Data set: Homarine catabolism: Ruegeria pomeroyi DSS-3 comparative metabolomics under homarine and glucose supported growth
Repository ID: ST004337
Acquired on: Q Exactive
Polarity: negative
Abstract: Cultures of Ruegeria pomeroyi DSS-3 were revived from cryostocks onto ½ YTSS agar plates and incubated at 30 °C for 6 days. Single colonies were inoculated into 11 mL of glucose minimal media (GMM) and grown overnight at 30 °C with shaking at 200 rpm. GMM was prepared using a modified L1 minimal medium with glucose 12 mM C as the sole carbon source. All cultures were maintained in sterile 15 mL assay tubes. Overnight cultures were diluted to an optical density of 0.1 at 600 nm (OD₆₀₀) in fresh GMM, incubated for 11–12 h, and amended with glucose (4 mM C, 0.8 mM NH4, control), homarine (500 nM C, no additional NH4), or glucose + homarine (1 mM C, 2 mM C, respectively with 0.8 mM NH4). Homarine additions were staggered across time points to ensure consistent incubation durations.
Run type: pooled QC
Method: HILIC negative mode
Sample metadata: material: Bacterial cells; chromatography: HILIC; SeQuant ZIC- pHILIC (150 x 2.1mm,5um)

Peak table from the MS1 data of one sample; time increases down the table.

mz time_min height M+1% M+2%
121.043 14.24 2.5e5 - -
232.883 14.24 1.7e5 - -
115.075 14.26 2.3e5 - -
134.915 14.26 1.3e5 - -
114.018 14.29 1.1e5 - -
131.035 14.31 3.2e5 - -
134.035 14.31 3.2e5 - -
163.062 14.31 2.9e5 - -
171.067 14.31 2.6e5 - -
150.066 14.31 2.4e5 - -
66.008 14.31 2.3e5 - -
124.050 14.31 2.2e5 - -
118.040 14.31 2.1e5 - -
95.024 14.31 1.9e5 - -
147.067 14.31 1.8e5 - -
162.066 14.31 1.5e5 - -
121.040 14.31 1.5e5 - -
138.066 14.31 1.4e5 - -
154.965 14.31 1.3e5 - -
111.019 14.31 1.2e5 - -
172.062 14.31 1.2e5 - -
160.051 14.31 1.1e5 - -
173.046 14.31 1.1e5 - -
93.008 14.31 9.5e4 - -
67.029 14.31 9.2e4 - -
96.056 14.31 8.6e4 - -
116.024 14.32 9.0e4 - -
69.008 14.32 7.6e4 - -
127.050 14.32 6.2e4 - -
176.933 14.34 1.8e5 - -
409.001 14.34 1.6e5 - -
175.936 14.36 1.7e5 - -
115.002 14.36 5.0e4 - -
61.026 14.36 4.9e4 - -
96.008 14.38 1.1e5 - -
134.071 14.38 9.8e4 - -
254.911 14.38 6.9e4 - -
84.019 14.38 6.3e4 - -
98.035 14.38 5.2e4 - -
95.975 14.38 5.0e4 - -
98.965 14.38 4.9e4 - -
226.898 14.38 4.6e4 - -
271.925 14.38 4.6e4 - -
126.030 14.38 4.4e4 - -
336.859 14.39 1.4e5 - -
78.958 14.39 1.2e5 - -
111.008 14.39 1.1e5 - -
166.974 14.39 1.1e5 - -
348.903 14.39 8.8e4 - -
149.008 14.39 7.6e4 - -
115.006 14.39 4.1e4 - -
238.891 14.41 1.2e5 - -
232.883 14.41 8.8e4 - -
61.017 14.43 1.5e5 - -
214.081 14.43 1.2e5 - -
358.841 14.43 8.4e4 - -
260.873 14.43 6.4e4 - -
132.029 14.43 4.8e4 - -
146.024 14.43 4.2e4 - -
133.013 14.47 9.7e4 - -
236.912 14.47 7.1e4 - -
274.897 14.51 4.9e4 - -
68.994 14.53 3.9e4 - -
123.901 14.53 3.6e4 - -
224.906 14.56 8.8e4 - -
235.953 14.58 6.6e4 - -
84.989 14.58 4.7e4 - -
82.960 14.58 3.5e4 - -
115.006 14.58 3.3e4 - -
189.040 14.59 8.5e4 - -
141.000 14.59 7.2e4 - -
133.051 14.61 2.1e5 - -
61.003 14.61 4.7e4 - -
89.013 14.61 4.7e4 - -
92.032 14.61 3.7e4 - -
82.040 14.63 2.7e5 - -
66.009 14.63 2.5e5 - -
65.997 14.63 2.4e5 - -
159.067 14.63 2.3e5 - -
107.043 14.63 2.3e5 - -
122.035 14.63 2.2e5 - -
61.016 14.63 2.0e5 - -
147.067 14.63 1.5e5 - -
158.934 14.63 1.5e5 - -
69.008 14.63 8.1e4 - -
98.035 14.63 6.7e4 - -
127.050 14.63 6.6e4 - -
164.082 14.63 6.4e4 - -
137.046 14.63 5.1e4 - -
120.019 14.63 4.8e4 - -
135.030 14.63 4.2e4 - -
174.067 14.63 4.2e4 - -
146.054 14.63 3.7e4 - -
61.009 14.63 3.4e4 - -
188.057 14.63 3.3e4 - -
173.957 14.64 2.3e5 - -
174.954 14.64 1.6e5 - -
173.008 14.64 6.1e4 - -
336.870 14.64 3.8e4 - -
100.984 14.66 1.4e5 - -
74.992 14.68 4.4e4 - -
258.894 14.68 3.6e4 - -
233.924 14.69 3.9e4 - -
228.070 14.69 3.8e4 - -
129.018 14.69 3.6e4 - -
77.968 14.74 6.3e4 - -
232.924 14.76 2.3e5 - -
310.902 14.76 6.6e4 - -
98.965 14.76 4.0e4 - -
239.140 14.76 3.7e4 - -
244.906 14.76 3.5e4 - -
155.946 14.78 9.1e4 - -
314.889 14.78 4.6e4 - -
118.926 14.79 3.4e4 - -
175.024 14.81 1.5e5 - -
61.002 14.83 9.8e4 - -
61.005 14.83 4.9e4 - -
90.009 14.84 8.8e4 - -
162.078 14.84 4.6e4 - -
225.089 14.84 3.6e4 - -
69.008 14.86 6.5e4 - -
166.053 14.89 1.5e5 - -
174.961 14.89 4.8e4 - -
107.037 14.89 4.7e4 - -
313.931 14.89 4.6e4 - -
74.993 14.89 3.6e4 - -
264.899 14.89 3.4e4 - -
100.945 14.93 6.5e4 - -
192.910 14.93 5.9e4 - -
165.018 14.93 5.9e4 - -
89.013 14.93 4.6e4 - -
156.056 14.93 4.4e4 - -
228.089 14.93 4.2e4 - -
237.871 14.94 1.0e5 - -
239.871 14.94 6.7e4 - -
318.848 14.94 4.3e4 - -
61.027 14.94 4.2e4 - -
117.091 14.94 4.0e4 - -
160.892 14.94 3.6e4 - -
234.872 14.96 9.0e4 - -
162.893 14.96 5.9e4 - -
292.892 14.96 5.2e4 - -
99.925 14.96 4.2e4 - -
228.069 14.96 3.7e4 - -
238.870 14.98 1.0e5 - -
68.995 14.98 4.7e4 - -
178.061 14.98 4.5e4 - -
156.894 14.98 4.0e4 - -
242.873 15.00 7.8e4 - -
236.870 15.00 6.3e4 - -
210.078 15.01 5.0e4 - -
200.094 15.01 4.4e4 - -
240.870 15.03 1.5e5 - -
61.026 15.03 5.8e4 - -
191.057 15.05 6.2e4 - -
108.038 15.05 6.1e4 - -
134.972 15.06 4.4e4 - -
115.002 15.06 3.5e4 - -
66.008 15.08 1.8e5 - -
69.008 15.08 6.4e4 - -
184.062 15.08 5.8e4 - -
135.067 15.08 5.5e4 - -
225.089 15.08 5.4e4 - -
179.057 15.08 5.3e4 - -
216.089 15.08 5.1e4 - -
161.082 15.08 5.0e4 - -
100.003 15.08 4.3e4 - -
112.039 15.08 3.3e4 - -
61.016 15.10 1.9e5 - -
61.036 15.10 9.5e4 - -
96.976 15.12 3.2e5 - -
183.067 15.12 4.1e4 - -
123.856 15.12 3.3e4 - -
159.893 15.15 5.7e4 - -
154.061 15.15 4.5e4 - -
61.005 15.15 3.5e4 - -
226.899 15.16 4.2e4 - -
61.016 15.20 2.0e5 - -
238.890 15.22 3.3e4 - -
233.924 15.23 3.3e4 - -
61.017 15.25 2.1e5 - -
118.926 15.25 5.4e4 - -
228.070 15.27 3.5e4 - -
61.026 15.28 4.0e4 - -
84.989 15.30 4.3e4 - -
61.001 15.31 1.6e5 - -
66.008 15.37 1.7e5 - -
164.082 15.37 4.4e4 - -
100.003 15.37 4.2e4 - -
137.045 15.37 3.8e4 - -
201.077 15.38 6.3e4 - -
158.046 15.38 5.7e4 - -
126.030 15.38 4.2e4 - -
191.057 15.38 3.6e4 - -
123.812 15.40 3.4e4 - -
203.093 15.41 4.1e4 - -
228.089 15.41 3.6e4 - -
193.072 15.41 3.4e4 - -
89.023 15.45 5.7e4 - -
96.968 15.47 1.9e5 - -
